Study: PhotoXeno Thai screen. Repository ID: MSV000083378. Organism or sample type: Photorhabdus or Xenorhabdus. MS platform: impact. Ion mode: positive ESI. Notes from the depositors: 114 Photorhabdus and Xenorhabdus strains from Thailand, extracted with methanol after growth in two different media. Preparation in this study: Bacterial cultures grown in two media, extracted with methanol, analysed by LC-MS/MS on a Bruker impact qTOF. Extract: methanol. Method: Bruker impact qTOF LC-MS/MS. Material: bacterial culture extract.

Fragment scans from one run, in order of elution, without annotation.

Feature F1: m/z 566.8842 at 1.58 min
mass	abundance
158.9641	394
175.0339	473
204.0613	202
226.9521	823
249.0596	741
250.0644	198
250.1151	133
283.1044	999
284.1063	195
287.0406	141
298.1176	114
303.0990	362
305.0541	106
565.2593	335

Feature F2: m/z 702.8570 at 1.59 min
mass	abundance
175.0334	573
226.9525	279
227.0788	147
244.1303	222
249.0617	999
250.0649	222
264.1295	245
298.1173	233
311.0073	170
423.1915	136
441.2953	716
442.2999	235
475.1354	176
488.2060	138

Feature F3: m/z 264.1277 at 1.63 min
mass	abundance
96.0426	94
98.0591	139
107.0482	999
108.0522	118
110.0702	238
113.0691	190
119.0495	98
128.1073	68
134.0260	130
136.0752	493
154.0732	109
155.0808	117
157.1331	73
191.0845	68

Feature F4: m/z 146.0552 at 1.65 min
mass	abundance
95.0475	217
103.0532	999
104.0503	182
105.0415	440
112.0204	230
115.0541	210
116.0472	154
117.0569	719
118.0649	950
126.0308	217
126.9673	161
128.0485	677
131.0499	203
144.0780	189

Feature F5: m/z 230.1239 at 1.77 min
mass	abundance
113.0333	43
113.1063	106
118.0645	101
128.0479	48
130.0653	53
141.1017	148
155.0603	330
156.0659	73
157.0759	109
169.0757	91
183.0911	182
184.0879	91
212.1179	999
213.1214	149

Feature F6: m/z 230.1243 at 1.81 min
mass	abundance
113.0333	105
113.1061	167
118.0644	104
120.0798	60
141.1019	262
155.0602	242
156.0663	60
157.0754	86
169.0757	95
183.0909	142
184.0890	101
211.1083	77
212.1180	999
213.1208	134

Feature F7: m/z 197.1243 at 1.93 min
mass	abundance
95.0597	400
97.0748	584
98.0591	918
103.0522	266
107.0484	633
110.0699	448
111.0906	252
120.0791	699
124.1115	344
135.0414	292
153.0664	344
154.0731	999
169.1324	281
197.1274	433

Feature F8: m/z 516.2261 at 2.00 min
mass	abundance
102.0540	56
107.0481	55
110.0701	51
127.0856	76
136.0751	147
155.0809	275
187.1066	95
205.0822	79
231.1120	57
244.1286	90
259.1102	74
261.1238	811
302.1348	999
303.1369	155

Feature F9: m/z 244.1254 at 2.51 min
mass	abundance
98.0227	132
98.0573	199
102.0907	235
103.0528	172
105.0682	175
110.0698	192
120.0802	704
129.0685	215
130.0642	999
132.0795	175
154.0745	120
156.0800	523
158.0965	122
168.0810	124

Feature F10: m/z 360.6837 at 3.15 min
mass	abundance
110.0703	999
116.0699	721
120.0803	63
129.1019	582
130.0483	65
130.0852	51
156.0777	86
166.0595	56
176.1179	109
220.0875	83
221.1405	63
235.1160	55
251.1523	52
289.1567	106

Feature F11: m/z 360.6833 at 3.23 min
mass	abundance
110.0701	999
116.0692	670
120.0796	70
129.1017	477
130.1057	68
139.0506	68
141.1019	80
156.0774	104
176.1177	105
181.0986	81
211.1086	64
220.0880	126
226.1187	81
289.1591	126

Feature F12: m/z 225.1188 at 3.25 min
mass	abundance
98.0591	33
108.0431	28
125.0703	999
126.0737	31
153.0641	28
153.1018	217
154.1055	21
158.0283	24
181.0973	581
212.0376	74

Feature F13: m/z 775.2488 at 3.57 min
mass	abundance
116.0697	315
129.1006	457
141.1011	421
147.0757	356
169.0954	267
201.1230	388
230.1138	421
244.1310	999
245.0757	295
314.1755	348
431.1589	279
560.2142	287
771.3058	303
771.3500	332

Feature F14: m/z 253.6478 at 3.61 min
mass	abundance
95.0589	68
120.0799	57
121.0755	128
122.0839	120
123.0537	89
123.0904	72
129.1003	58
130.0646	58
149.0706	93
150.0781	182
151.0856	483
177.1015	112
193.1335	999
194.1363	130

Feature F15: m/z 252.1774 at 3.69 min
mass	abundance
95.0590	61
110.0699	34
121.0751	107
122.0833	112
123.0547	64
123.0907	63
149.0707	116
150.0780	169
151.0859	315
152.0889	55
177.1017	77
191.1179	39
193.1334	999
194.1364	114

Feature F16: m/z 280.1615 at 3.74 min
mass	abundance
103.0532	123
110.0701	332
120.0799	248
129.1013	155
191.0851	682
192.0935	880
193.0968	200
202.0775	182
203.0849	333
204.0919	130
205.1015	143
220.0877	999
221.0925	252
235.1140	103

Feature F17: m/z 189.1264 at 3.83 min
mass	abundance
107.0489	32
110.0611	25
116.0487	559
117.0532	79
118.0630	28
128.0709	20
130.0848	22
144.0437	999
144.0793	24
144.1126	34
145.0468	138
173.0715	26

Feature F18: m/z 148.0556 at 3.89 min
mass	abundance
100.1119	77
103.0527	999
104.0555	131
105.0450	275
106.0381	80
110.0336	194
110.9738	121
116.0486	231
116.9071	77
128.0469	97
131.0511	80
135.0278	97
144.0418	225
145.0510	131

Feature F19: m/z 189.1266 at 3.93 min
mass	abundance
100.0749	86
103.0519	66
116.0485	696
117.0563	75
118.0638	194
128.0708	55
130.0652	74
133.0640	69
135.0442	58
144.0437	999
144.1150	117
145.0481	153
165.0673	65
185.0751	71

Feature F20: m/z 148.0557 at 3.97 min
mass	abundance
100.9948	90
102.0336	81
103.0536	999
103.9773	67
104.0561	95
105.0445	81
106.0639	118
110.0050	76
117.0606	118
118.0638	107
120.0418	70
129.0478	81
131.0478	118
135.0308	95

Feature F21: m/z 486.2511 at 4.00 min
mass	abundance
102.0540	43
110.0701	50
116.0693	60
120.0799	150
129.1007	32
147.0763	51
213.1228	36
217.1331	327
218.1369	42
244.1291	188
245.1133	999
246.1165	108
341.1818	157
392.1818	38

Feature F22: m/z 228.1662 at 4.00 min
mass	abundance
110.0696	66
125.0699	62
127.0534	58
128.0468	45
129.1025	76
130.0643	39
153.0571	58
154.0647	450
155.0648	77
179.0608	37
179.1181	45
181.0756	999
182.0786	121
199.0853	225

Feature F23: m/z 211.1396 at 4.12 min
mass	abundance
98.0589	804
99.0622	51
112.0259	57
114.0905	351
126.0780	57
127.0861	85
137.0702	74
138.1272	496
139.1305	51
153.0652	174
154.0730	999
155.0781	108
155.1539	200
183.1493	366

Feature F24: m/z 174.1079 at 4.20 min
mass	abundance
95.0592	73
103.0552	87
104.0481	400
105.0325	64
117.0580	217
118.0642	414
128.0483	999
129.0533	143
130.0639	106
132.0437	759
132.1005	184
146.0590	235
147.0631	60
165.0500	61

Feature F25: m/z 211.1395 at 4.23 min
mass	abundance
98.0588	798
99.0623	69
110.0580	65
112.0259	68
114.0905	337
126.0779	67
127.0859	86
137.0704	66
138.1270	500
153.0652	162
154.0730	999
155.0781	74
155.1539	180
183.1489	348

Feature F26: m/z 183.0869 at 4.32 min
mass	abundance
115.0534	999
116.0559	89
129.0692	22
140.0491	45
141.0565	59
142.0648	144
154.0651	39
156.0788	22
167.0617	32
168.0686	170
181.0746	27

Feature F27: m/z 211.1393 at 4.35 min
mass	abundance
98.0588	999
99.0623	62
110.0592	109
114.0904	948
115.0937	72
127.0859	98
138.1271	657
139.1308	67
153.0656	78
154.0732	414
155.1538	86
166.1226	107
183.1490	327
194.1175	65

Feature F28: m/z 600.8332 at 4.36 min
mass	abundance
116.0690	110
211.1437	158
213.1235	81
215.1393	119
217.1185	172
244.1284	79
286.1750	75
296.1617	105
300.1556	77
341.1825	87
376.1855	104
387.1894	85
592.3215	113
599.3299	999

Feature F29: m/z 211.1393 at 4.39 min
mass	abundance
98.0589	999
99.0620	44
110.0592	71
114.0905	573
115.0938	54
127.0858	91
138.1271	518
139.1302	58
153.0654	73
154.0731	323
155.1538	71
166.1226	44
183.1492	253
194.1178	41

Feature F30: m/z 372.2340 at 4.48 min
mass	abundance
115.0863	18
126.1020	39
159.0921	67
188.0707	72
205.0973	30
223.1573	19
270.1938	17
271.2021	17
279.1980	310
279.6993	86
280.2012	20
342.7148	18
363.7250	20
372.2377	999
